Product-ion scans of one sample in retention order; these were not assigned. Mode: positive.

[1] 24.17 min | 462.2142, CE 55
(53.1772, 75%) (75.7665, 71%) (93.0482, 96%) (203.6812, 91%) (289.7912, 100%)

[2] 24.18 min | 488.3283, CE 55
(50.9688, 63%) (407.4210, 88%) (467.9980, 88%) (482.7366, 100%) (483.8156, 80%)

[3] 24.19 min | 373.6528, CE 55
(50.1777, 70%) (51.1175, 69%) (76.4563, 76%) (78.3473, 73%) (94.1820, 70%)
(119.2585, 87%) (126.1457, 75%) (231.5893, 92%) (285.6345, 87%) (313.2203, 100%)
(366.4768, 90%)

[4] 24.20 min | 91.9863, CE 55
(53.7583, 67%) (53.8763, 67%) (59.1586, 82%) (82.8844, 100%) (83.0542, 80%)
(83.7563, 90%) (87.0788, 82%)

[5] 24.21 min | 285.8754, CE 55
(52.4156, 97%) (55.8298, 83%) (58.1332, 77%) (96.5192, 99%) (104.2428, 100%)
(104.2500, 89%) (108.1170, 94%)

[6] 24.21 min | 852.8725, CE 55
(300.2309, 89%) (344.0686, 78%) (461.5229, 83%) (503.1922, 92%) (612.3176, 99%)
(683.6194, 95%) (832.8611, 100%)

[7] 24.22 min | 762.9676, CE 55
(101.8568, 71%) (183.9556, 81%) (418.6836, 100%) (541.9291, 100%) (687.9879, 94%)

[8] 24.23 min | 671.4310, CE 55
(100.5790, 80%) (128.3903, 80%) (139.6223, 85%) (156.4426, 90%) (161.0953, 95%)
(227.8326, 88%) (248.5776, 96%) (433.2477, 100%)

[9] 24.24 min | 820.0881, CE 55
(247.0134, 90%) (328.7875, 93%) (376.3557, 100%) (468.3410, 85%) (640.5256, 88%)

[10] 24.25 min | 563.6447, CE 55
(79.7470, 89%) (89.8655, 82%) (101.8216, 98%) (175.0466, 92%) (231.7867, 100%)

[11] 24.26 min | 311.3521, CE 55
(65.0355, 82%) (66.7869, 93%) (96.3551, 79%) (97.0854, 100%) (109.4503, 86%)
(115.5808, 81%)

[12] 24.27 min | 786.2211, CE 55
(78.9764, 86%) (86.9893, 91%) (114.0149, 96%) (365.3544, 100%) (520.7827, 100%)

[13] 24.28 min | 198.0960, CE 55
(53.3054, 74%) (62.1090, 92%) (76.8182, 84%) (84.7396, 88%) (153.4855, 100%)
(185.0151, 84%)

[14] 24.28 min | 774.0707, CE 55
(55.1178, 86%) (66.7292, 94%) (89.0678, 98%) (121.7225, 88%) (135.9860, 88%)
(181.0620, 100%) (223.5041, 95%)

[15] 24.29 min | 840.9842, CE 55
(59.3596, 68%) (63.1683, 68%) (74.8583, 65%) (490.8937, 100%) (743.0825, 94%)

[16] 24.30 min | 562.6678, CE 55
(68.4173, 83%) (74.1795, 85%) (74.3584, 82%) (119.1491, 100%)

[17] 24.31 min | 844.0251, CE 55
(138.9219, 75%) (202.8112, 100%) (272.8113, 73%) (293.7867, 70%) (295.9205, 88%)
(341.6947, 90%) (504.6866, 69%)

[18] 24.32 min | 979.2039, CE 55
(150.8509, 88%) (184.0079, 87%) (214.0204, 99%) (329.7500, 81%) (715.8262, 94%)
(932.9114, 100%)

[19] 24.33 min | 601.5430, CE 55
(63.4490, 87%) (89.2408, 92%) (107.8517, 100%) (196.9865, 88%)

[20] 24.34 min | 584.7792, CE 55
(56.9683, 81%) (116.1061, 100%) (144.1398, 91%) (397.3521, 95%)

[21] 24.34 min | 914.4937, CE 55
(85.6502, 97%) (123.6334, 79%) (169.3655, 84%) (233.1533, 84%) (327.6828, 100%)

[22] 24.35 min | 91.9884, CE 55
(54.8789, 73%) (59.2117, 100%) (62.7726, 79%) (67.7924, 77%) (70.8257, 85%)
(75.4867, 93%)

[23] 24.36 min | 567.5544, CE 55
(72.0020, 71%) (204.8886, 96%) (248.7299, 100%) (427.3654, 84%) (477.4315, 88%)

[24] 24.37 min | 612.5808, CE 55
(174.7879, 95%) (273.9585, 80%) (285.0721, 98%) (522.0137, 100%)

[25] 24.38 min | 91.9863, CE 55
(52.9236, 68%) (58.0370, 76%) (61.0642, 82%) (63.0288, 83%) (63.9418, 81%)
(71.0520, 86%) (74.9165, 96%) (75.9913, 81%) (77.8739, 80%) (83.9108, 96%)
(85.9665, 100%) (86.0974, 98%)

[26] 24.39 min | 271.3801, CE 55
(51.0083, 75%) (57.0238, 63%) (58.8873, 82%) (104.8759, 100%) (132.0184, 75%)

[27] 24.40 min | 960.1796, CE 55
(79.0144, 56%) (149.9296, 65%) (228.9687, 76%) (229.8983, 63%) (376.0013, 70%)
(786.2349, 100%)

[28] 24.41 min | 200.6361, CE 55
(85.9741, 77%) (95.1229, 78%) (114.8680, 100%) (167.0638, 91%) (195.1427, 91%)

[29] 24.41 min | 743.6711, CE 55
(89.0693, 89%) (274.9469, 85%) (396.3778, 94%) (440.1626, 98%) (703.9877, 100%)

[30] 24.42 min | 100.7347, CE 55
(52.9807, 91%) (53.1678, 93%) (60.9614, 100%) (62.0414, 85%) (65.5221, 93%)
(70.3218, 86%)

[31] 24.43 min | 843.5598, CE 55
(63.2391, 76%) (72.8079, 71%) (74.4978, 62%) (79.5277, 66%) (108.1939, 64%)
(155.1252, 86%) (780.4608, 100%)

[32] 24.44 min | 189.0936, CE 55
(55.9679, 87%) (59.7971, 97%) (59.9651, 92%) (60.8205, 91%) (84.3015, 100%)
(90.3171, 92%) (110.8693, 97%)

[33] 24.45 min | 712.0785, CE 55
(62.0802, 65%) (63.0928, 66%) (121.8592, 97%) (334.3057, 81%) (364.9424, 100%)
(427.8363, 87%)

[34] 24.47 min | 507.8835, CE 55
(71.0270, 83%) (79.9473, 89%) (113.8609, 100%) (131.1013, 82%) (430.0593, 99%)

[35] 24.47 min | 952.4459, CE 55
(183.5519, 100%) (209.0171, 95%) (250.0961, 93%)

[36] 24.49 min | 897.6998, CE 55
(73.6512, 93%) (93.8833, 97%) (101.4300, 80%) (182.2861, 99%) (194.4969, 96%)
(216.2478, 87%) (223.4484, 97%) (284.6304, 100%)

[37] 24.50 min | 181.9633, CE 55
(53.1839, 72%) (56.4507, 76%) (69.7224, 90%) (69.7263, 80%) (70.8603, 85%)
(74.9507, 89%) (83.4479, 92%) (96.6312, 92%) (152.0118, 100%)

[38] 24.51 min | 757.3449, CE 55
(60.0712, 71%) (93.9777, 68%) (134.0250, 77%) (292.2726, 86%) (354.7341, 86%)
(383.6548, 81%) (474.0863, 96%) (555.4742, 100%) (679.5079, 94%)

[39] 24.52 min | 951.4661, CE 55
(73.4055, 80%) (77.3918, 76%) (80.5418, 68%) (86.6284, 79%) (165.3188, 77%)
(345.6631, 83%) (606.5580, 86%) (625.0325, 100%)

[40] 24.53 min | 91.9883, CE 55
(68.0667, 100%)

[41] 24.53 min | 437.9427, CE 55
(51.9523, 69%) (115.0149, 75%) (122.0219, 89%) (139.0853, 79%) (284.0428, 100%)

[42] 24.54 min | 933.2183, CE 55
(128.8842, 79%) (155.0657, 75%) (155.1159, 88%) (274.9690, 81%) (384.2374, 77%)
(424.4596, 95%) (467.4298, 85%) (758.7745, 100%) (829.5018, 90%)

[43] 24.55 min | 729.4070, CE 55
(102.6108, 75%) (116.3171, 92%) (160.6598, 81%) (266.1263, 87%) (268.6065, 87%)
(338.4719, 92%) (345.0714, 87%) (712.0233, 100%)

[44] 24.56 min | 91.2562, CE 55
(63.4426, 82%) (63.7698, 89%) (83.3984, 100%)

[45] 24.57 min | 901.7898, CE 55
(70.8812, 65%) (111.1009, 75%) (335.7604, 82%) (646.2661, 81%) (895.5268, 100%)

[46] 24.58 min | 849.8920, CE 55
(268.1155, 100%) (449.0214, 81%) (491.8807, 85%) (634.5988, 88%)

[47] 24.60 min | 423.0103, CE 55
(50.1595, 74%) (66.0745, 79%) (106.1569, 100%) (223.3560, 93%) (311.6929, 86%)

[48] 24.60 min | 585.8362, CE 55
(53.0142, 68%) (142.9234, 90%) (204.9519, 96%) (251.1531, 94%) (381.3536, 93%)
(568.4788, 100%)

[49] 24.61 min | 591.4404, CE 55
(50.9409, 68%) (54.7699, 76%) (57.4328, 66%) (76.5315, 88%) (102.6797, 82%)
(183.9428, 78%) (189.6909, 100%) (233.4965, 84%) (235.1781, 90%)

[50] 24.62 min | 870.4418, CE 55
(72.7356, 79%) (79.3565, 85%) (111.3899, 100%) (153.9601, 95%) (161.5086, 91%)
(183.4481, 84%) (747.8567, 94%)

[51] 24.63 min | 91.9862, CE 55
(50.4600, 85%) (78.0188, 95%) (83.8355, 100%)

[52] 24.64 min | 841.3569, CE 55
(454.4319, 74%) (458.9211, 70%) (517.9008, 70%) (561.1067, 83%) (666.1762, 100%)
(674.4719, 82%) (678.0002, 85%)

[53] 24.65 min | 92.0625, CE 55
(55.2386, 99%) (64.9698, 92%) (86.3420, 100%)

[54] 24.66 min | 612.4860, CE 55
(62.0589, 75%) (79.8848, 83%) (116.0256, 77%) (124.9560, 88%) (125.9727, 100%)
(155.1760, 98%) (183.8609, 81%) (210.9481, 90%)

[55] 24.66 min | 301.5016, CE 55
(52.4798, 97%) (54.6562, 86%) (74.4887, 100%) (87.2309, 97%) (92.6659, 95%)
(138.9457, 99%)

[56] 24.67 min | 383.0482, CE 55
(50.0858, 67%) (57.7199, 85%) (74.8853, 70%) (116.1883, 82%) (117.0255, 82%)
(160.7899, 100%) (349.9168, 75%)

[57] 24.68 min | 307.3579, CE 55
(56.1343, 88%) (76.2897, 83%) (91.8423, 79%) (95.1886, 82%) (145.9397, 100%)

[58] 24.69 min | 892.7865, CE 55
(91.9838, 100%) (104.0413, 71%) (127.0869, 73%) (314.3425, 92%) (317.9657, 81%)
(431.7823, 80%) (670.6512, 90%)

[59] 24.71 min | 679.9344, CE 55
(59.9286, 71%) (118.1523, 75%) (256.1974, 75%) (281.7273, 100%) (635.2100, 97%)

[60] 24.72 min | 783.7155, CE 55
(80.9665, 100%) (94.8630, 93%) (108.9663, 80%) (192.8163, 99%)

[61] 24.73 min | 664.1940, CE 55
(66.9813, 81%) (84.6460, 89%) (94.2503, 92%) (97.0357, 88%) (112.0635, 100%)

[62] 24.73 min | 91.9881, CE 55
(55.8386, 83%) (71.2271, 100%) (77.6338, 96%)

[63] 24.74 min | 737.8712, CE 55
(74.0274, 71%) (214.9120, 75%) (229.8437, 100%) (316.8134, 80%) (447.4415, 95%)

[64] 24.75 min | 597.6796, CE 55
(53.0495, 70%) (56.0280, 82%) (57.0298, 94%) (105.1378, 79%) (177.0808, 87%)
(250.8111, 100%) (504.3428, 98%)

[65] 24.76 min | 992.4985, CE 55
(115.9337, 100%) (181.1942, 74%) (198.0341, 84%) (326.3982, 83%) (880.2256, 97%)
(896.0479, 85%)

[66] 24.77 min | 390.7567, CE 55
(79.5924, 100%) (80.3708, 84%) (120.9199, 84%) (271.5697, 93%) (352.5864, 100%)

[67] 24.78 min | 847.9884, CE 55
(60.6200, 61%) (68.5031, 79%) (109.5287, 74%) (127.1599, 73%) (130.1211, 100%)
(142.2777, 82%) (336.6145, 88%)

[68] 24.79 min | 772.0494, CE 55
(84.8672, 100%) (100.9965, 94%) (243.9541, 98%) (257.9529, 81%) (285.3125, 95%)
(519.5560, 100%)

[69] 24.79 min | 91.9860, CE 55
(58.9593, 89%) (59.4357, 79%) (65.0553, 96%) (83.2246, 98%) (89.6560, 100%)

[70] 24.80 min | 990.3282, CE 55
(167.5489, 88%) (168.9435, 81%) (694.1207, 100%)

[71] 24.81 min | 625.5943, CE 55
(50.9795, 61%) (59.6583, 76%) (60.3841, 78%) (77.1617, 86%) (87.2124, 70%)
(139.3628, 86%) (350.6863, 100%) (522.3999, 85%)

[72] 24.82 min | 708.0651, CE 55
(51.0968, 81%) (56.1194, 83%) (72.5025, 88%) (74.8591, 87%) (113.9850, 96%)
(135.8585, 96%) (502.7334, 100%)

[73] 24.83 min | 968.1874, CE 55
(71.2693, 77%) (124.2860, 100%) (139.8805, 87%) (166.9741, 82%)

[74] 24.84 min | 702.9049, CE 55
(193.1037, 72%) (232.8556, 74%) (282.1777, 92%) (348.8781, 100%)

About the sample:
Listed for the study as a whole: Human (Intestinal bacteria), Mouse (Intestinal bacteria), Bacteroides (B.fragilis and B.thetaiotaomicron)
Instrument: Thermo Q-Exactive HF
Study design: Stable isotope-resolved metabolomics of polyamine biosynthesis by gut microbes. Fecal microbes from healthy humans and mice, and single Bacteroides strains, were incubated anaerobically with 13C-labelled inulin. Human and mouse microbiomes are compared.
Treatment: 13C-labelled inulin tracer
Method: Fmoc-derivatization-LC-HRMS
Time: 24 h
Material: microbial cells
Study: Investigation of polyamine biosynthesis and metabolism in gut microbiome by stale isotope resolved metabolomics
